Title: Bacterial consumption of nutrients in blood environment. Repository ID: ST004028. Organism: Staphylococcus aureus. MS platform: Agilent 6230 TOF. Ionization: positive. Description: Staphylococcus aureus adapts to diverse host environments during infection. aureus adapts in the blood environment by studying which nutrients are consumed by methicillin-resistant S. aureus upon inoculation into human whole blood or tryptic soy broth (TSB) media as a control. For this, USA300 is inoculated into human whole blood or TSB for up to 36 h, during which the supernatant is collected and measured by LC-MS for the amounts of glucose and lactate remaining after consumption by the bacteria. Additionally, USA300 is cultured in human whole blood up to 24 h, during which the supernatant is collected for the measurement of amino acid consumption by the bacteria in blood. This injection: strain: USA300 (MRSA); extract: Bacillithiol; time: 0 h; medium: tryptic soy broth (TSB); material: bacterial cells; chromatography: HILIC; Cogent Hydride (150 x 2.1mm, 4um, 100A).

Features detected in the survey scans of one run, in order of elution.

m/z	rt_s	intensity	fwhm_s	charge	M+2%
360.326	385	8.4e3	216	-	-
319.234	385	8.4e3	18	-	-
334.239	385	8.1e3	12	-	-
423.239	385	7.1e3	11	-	-
408.314	386	2.1e4	18	1	-
250.181	386	1.4e4	26	-	-
881.359	386	1.3e4	176	1	-
408.363	386	1.3e4	18	-	-
458.371	386	1.1e4	11	-	-
588.547	386	1.1e4	21	-	-
155.067	386	1.1e4	51	-	-
311.163	386	8.6e3	8	-	-
488.360	386	7.7e3	22	-	-
175.075	387	3.6e4	14	-	-
273.188	387	3.2e4	19	-	-
183.093	387	1.8e4	19	-	-
430.165	387	1.1e4	13	-	-
279.213	387	8.5e3	6	-	-
527.421	387	8.4e3	9	-	-
197.119	388	1.7e4	41	-	-
561.235	388	1.6e4	406	-	-
295.207	388	1.2e4	30	-	-
421.241	388	1.1e4	33	-	-
293.171	388	1.0e4	15	-	-
279.152	388	1.0e4	7	-	-
466.336	388	9.3e3	45	-	-
880.284	388	8.5e3	301	-	-
470.362	388	7.7e3	7	-	-
221.124	388	7.5e3	20	-	-
1172.519	388	7.1e3	458	-	-
235.143	388	7.1e3	18	-	-
355.284	389	3.5e4	37	1	-
881.278	389	1.5e4	38	-	-
190.047	389	1.4e4	24	-	-
619.429	389	1.3e4	24	-	-
327.208	389	8.8e3	7	-	-
103.090	389	7.9e3	19	-	-
181.106	390	2.2e4	20	-	-
826.219	390	1.5e4	315	-	-
141.090	390	1.1e4	23	-	-
244.213	390	1.0e4	4	-	-
125.072	390	8.2e3	5	-	-
269.112	391	1.9e4	19	-	-
879.282	391	1.7e4	316	-	-
92.070	391	1.7e4	144	-	-
341.259	391	1.4e4	13	-	-
250.226	391	1.2e4	10	-	-
389.140	391	9.8e3	22	-	-
211.075	392	1.9e4	9	-	-
133.960	392	1.7e4	14	-	-
108.079	392	1.7e4	130	-	-
196.126	392	1.4e4	6	-	-
456.075	392	1.3e4	23	-	-
490.225	392	1.3e4	25	-	-
444.340	392	1.2e4	286	-	-
258.174	392	8.8e3	12	-	-
302.209	392	8.5e3	4	-	-
114.091	392	7.6e3	23	-	-
360.229	392	7.1e3	36	-	-
138.050	393	2.7e4	34	-	-
181.103	393	2.3e4	6	-	-
408.323	393	2.1e4	17	-	-
426.315	393	1.5e4	14	-	-
413.304	393	1.3e4	52	-	-
342.249	393	1.3e4	10	-	-
475.105	393	1.2e4	28	-	-
218.161	393	1.2e4	9	-	-
352.247	393	9.7e3	23	-	-
376.183	393	9.4e3	9	-	-
522.319	393	9.1e3	23	-	-
424.110	393	9.0e3	12	-	-
726.464	393	8.6e3	23	-	-
575.416	393	8.2e3	24	-	-
685.437	393	7.9e3	20	-	-
882.281	393	7.6e3	15	-	-
428.293	393	7.4e3	10	-	-
186.060	393	7.4e3	5	-	-
206.085	394	3.6e4	7	-	-
427.296	394	3.1e4	13	-	-
164.088	394	2.7e4	16	-	-
247.133	394	2.5e4	13	-	-
823.300	394	2.3e4	24	1	-
169.088	394	1.3e4	24	-	-
144.174	394	1.2e4	17	-	-
208.090	394	1.2e4	9	-	-
279.147	394	1.1e4	9	-	-
520.334	394	9.4e3	7	-	-
202.061	394	8.6e3	7	-	-
279.216	394	8.2e3	9	-	-
458.073	394	7.9e3	16	-	-
165.116	394	7.3e3	11	-	-
288.194	395	2.9e4	13	-	-
433.320	395	2.4e4	8	2	-
203.141	395	2.1e4	14	-	-
407.336	395	1.6e4	26	-	-
283.131	395	1.5e4	14	-	-
419.042	395	1.3e4	24	-	-
243.132	395	1.3e4	12	-	-
879.637	395	1.3e4	12	1	-
339.204	395	1.1e4	11	-	-
